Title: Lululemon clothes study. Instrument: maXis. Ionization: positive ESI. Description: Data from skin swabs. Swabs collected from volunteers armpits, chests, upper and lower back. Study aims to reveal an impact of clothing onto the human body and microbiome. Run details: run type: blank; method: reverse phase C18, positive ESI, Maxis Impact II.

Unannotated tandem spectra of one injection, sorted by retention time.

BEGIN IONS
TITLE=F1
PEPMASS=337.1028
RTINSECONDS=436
151.070 6
253.080 4
300.806 9
311.746 8
335.179 12
337.102 100
END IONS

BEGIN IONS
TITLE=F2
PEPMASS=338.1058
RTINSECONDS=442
124.086 49
153.089 31
173.103 49
191.109 39
191.128 49
205.202 34
297.153 54
313.891 22
338.109 100
END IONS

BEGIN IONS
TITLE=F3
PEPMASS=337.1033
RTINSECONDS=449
163.898 15
195.080 11
219.838 3
243.050 14
310.846 9
317.120 16
324.371 14
335.188 7
337.102 100
END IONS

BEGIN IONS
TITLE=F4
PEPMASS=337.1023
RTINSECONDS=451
87.039 12
296.168 7
313.087 11
320.816 11
335.196 6
337.106 100
END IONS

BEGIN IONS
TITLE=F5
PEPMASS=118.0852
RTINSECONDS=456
118.067 15
118.087 100
END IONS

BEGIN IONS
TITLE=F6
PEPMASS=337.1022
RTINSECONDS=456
94.048 2
95.086 12
208.830 5
333.684 4
335.185 10
337.106 100
END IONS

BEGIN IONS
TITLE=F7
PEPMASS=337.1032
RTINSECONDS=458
117.960 8
249.154 6
296.065 7
306.235 9
333.985 5
335.216 10
335.300 5
337.103 100
END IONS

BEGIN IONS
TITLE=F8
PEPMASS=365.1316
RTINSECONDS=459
174.171 19
241.255 18
274.171 5
317.847 16
324.801 14
329.166 11
365.134 100
END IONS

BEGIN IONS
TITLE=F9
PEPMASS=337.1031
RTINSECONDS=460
80.948 9
248.874 9
255.064 11
274.976 5
275.092 5
320.223 11
335.213 8
337.104 100
END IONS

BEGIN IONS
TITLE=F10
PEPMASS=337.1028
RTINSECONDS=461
235.176 9
263.165 4
277.150 6
302.868 8
314.003 8
335.187 8
335.253 9
337.105 100
END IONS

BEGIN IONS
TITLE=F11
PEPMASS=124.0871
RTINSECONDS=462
82.063 8
115.061 14
124.086 100
END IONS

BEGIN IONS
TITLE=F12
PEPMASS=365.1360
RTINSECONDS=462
80.948 21
225.110 16
266.142 21
324.820 5
336.900 12
363.213 13
365.136 100
END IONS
